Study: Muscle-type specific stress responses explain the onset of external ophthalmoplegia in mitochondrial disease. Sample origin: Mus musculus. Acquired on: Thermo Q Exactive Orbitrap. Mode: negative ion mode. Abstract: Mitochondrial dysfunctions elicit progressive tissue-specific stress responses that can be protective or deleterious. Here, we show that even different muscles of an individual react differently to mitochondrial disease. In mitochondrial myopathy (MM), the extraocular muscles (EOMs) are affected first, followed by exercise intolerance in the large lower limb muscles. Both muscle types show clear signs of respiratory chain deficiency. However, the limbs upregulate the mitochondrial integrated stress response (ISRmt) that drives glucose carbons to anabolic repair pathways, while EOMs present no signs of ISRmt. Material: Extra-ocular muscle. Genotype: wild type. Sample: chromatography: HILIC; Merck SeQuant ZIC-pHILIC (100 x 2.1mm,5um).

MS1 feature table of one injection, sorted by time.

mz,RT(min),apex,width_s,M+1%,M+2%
62.013,20.15,2.0e5,8,-,-
129.092,20.15,2.0e5,17,-,-
116.960,20.17,1.3e5,11,-,-
213.078,20.19,2.7e5,41,-,-
59.997,20.31,2.3e5,45,-,-
152.927,20.31,2.3e5,11,-,-
59.025,20.31,1.5e5,12,-,-
61.006,20.33,4.8e6,7,-,-
61.006,20.37,2.8e6,8,-,-
102.056,20.37,3.1e5,18,-,-
60.988,20.41,2.0e6,14,-,-
60.998,20.41,1.4e6,14,-,-
100.986,20.41,2.0e5,10,-,-
87.045,20.41,2.0e5,27,-,-
101.025,20.53,2.3e5,10,-,-
227.201,20.53,2.1e5,11,-,-
74.994,20.57,6.8e5,75,-,-
199.170,20.59,2.1e5,15,-,-
60.021,20.59,2.0e5,18,-,-
61.005,20.61,5.8e6,15,-,-
87.045,20.63,2.2e5,26,-,-
59.025,20.63,1.9e5,14,-,-
152.927,20.67,2.2e5,8,-,-
237.124,20.69,4.3e5,12,-,-
179.056,20.71,1.7e5,10,-,-
61.006,20.75,5.2e6,10,-,-
75.009,20.83,2.7e5,29,-,-
60.988,20.87,1.5e6,8,-,-
61.006,20.89,1.7e6,6,-,-
148.962,20.89,2.6e5,17,-,-
74.025,20.91,2.0e5,19,-,-
117.020,21.00,2.0e5,23,-,-
100.986,21.16,2.5e5,32,-,-
59.985,21.18,3.1e5,14,-,-
87.045,21.18,2.4e5,21,-,-
213.078,21.22,3.4e5,15,-,-
61.005,21.26,5.7e6,5,-,-
59.997,21.26,2.6e5,63,-,-
199.170,21.30,2.3e5,14,-,-
129.092,21.34,1.9e5,8,-,-
74.025,21.36,1.8e5,7,-,-
205.160,21.40,3.8e5,17,-,-
91.649,21.40,1.6e5,8,-,-
60.980,21.46,5.2e6,12,-,-
60.988,21.46,2.3e6,10,-,-
91.022,21.50,2.4e6,70,-,-
227.202,21.50,4.0e5,17,-,-
61.006,21.56,2.9e6,7,-,-
59.985,21.56,3.1e5,13,-,-
75.009,21.58,2.7e5,28,-,-
60.981,21.60,3.6e6,5,-,-
61.007,21.62,9.4e5,7,-,-
213.078,21.62,3.9e5,29,-,-
60.998,21.64,2.0e6,10,-,-
60.990,21.66,2.2e6,6,-,-
165.041,21.66,2.4e5,13,-,-
115.040,21.68,2.2e5,17,-,-
87.045,21.70,2.3e5,16,-,-
101.025,21.72,2.0e5,8,-,-
191.020,21.74,4.0e5,30,-,-
102.056,21.74,3.3e5,29,-,-
129.092,21.82,2.3e5,8,-,-
86.025,21.82,2.2e5,12,-,-
91.649,21.82,1.8e5,34,-,-
135.945,21.88,3.1e5,63,-,-
73.030,21.88,2.9e5,13,-,-
101.025,21.88,2.3e5,12,-,-
60.022,21.90,2.9e5,18,-,-
98.949,21.92,1.2e6,19,-,-
87.045,21.94,1.8e5,7,-,-
94.981,21.96,1.4e6,124,-,-
121.041,21.96,3.5e5,23,-,-
100.946,21.98,3.5e5,29,-,-
115.077,22.02,4.4e5,10,-,-
115.040,22.10,3.0e5,20,-,-
60.988,22.14,2.7e6,6,-,-
60.998,22.14,2.4e6,17,-,-
87.045,22.26,2.6e5,5,-,-
59.997,22.28,3.0e5,28,-,-
61.005,22.32,5.9e6,10,-,-
199.170,22.34,4.0e5,34,-,-
116.072,22.40,3.4e5,43,-,-
154.087,22.40,2.9e5,20,-,-
61.006,22.46,1.9e6,10,-,-
91.649,22.50,1.8e5,14,-,-
87.045,22.52,3.8e5,53,-,-
61.005,22.62,4.3e6,5,-,-
62.013,22.62,3.9e5,80,-,-
213.078,22.64,4.0e5,68,-,-
154.087,22.64,2.8e5,18,-,-
86.025,22.70,4.2e5,31,-,-
60.998,22.72,1.7e6,14,-,-
60.981,22.80,3.6e6,5,-,-
129.092,22.82,3.0e5,30,-,-
90.028,22.82,2.8e5,57,-,-
72.009,22.82,2.7e5,28,-,-
143.071,22.86,2.0e5,14,-,-
91.649,22.88,2.5e5,11,-,-
60.995,22.92,2.8e6,7,-,-
60.987,22.92,1.1e6,19,-,-
135.945,22.92,2.5e5,12,-,-
75.009,22.94,2.5e5,25,-,-
101.061,22.96,6.5e5,37,-,-
61.044,22.96,5.9e5,18,-,-
73.030,22.96,2.6e5,20,-,-
60.968,22.98,2.9e5,22,-,-
61.012,23.00,4.7e5,6,-,-
171.139,23.02,2.8e5,32,-,-
121.041,23.06,3.6e5,76,-,-
169.098,23.08,4.0e5,12,-,-
115.040,23.14,3.7e5,19,-,-
91.040,23.22,3.9e5,13,-,-
199.170,23.22,3.9e5,48,-,-
90.028,23.24,2.6e5,13,-,-
60.998,23.32,1.5e6,16,-,-
72.009,23.34,2.7e5,18,-,-
135.066,23.38,1.5e6,85,-,-
75.009,23.40,2.6e5,10,-,-
102.056,23.46,3.6e5,35,-,-
171.139,23.54,2.9e5,11,-,-
59.014,23.56,2.1e6,25,-,-
154.087,23.60,2.5e5,17,-,-
62.013,23.60,2.5e5,11,-,-
117.020,23.68,2.3e5,24,-,-
233.155,23.76,2.3e5,8,-,-
60.981,23.82,4.4e6,7,-,-
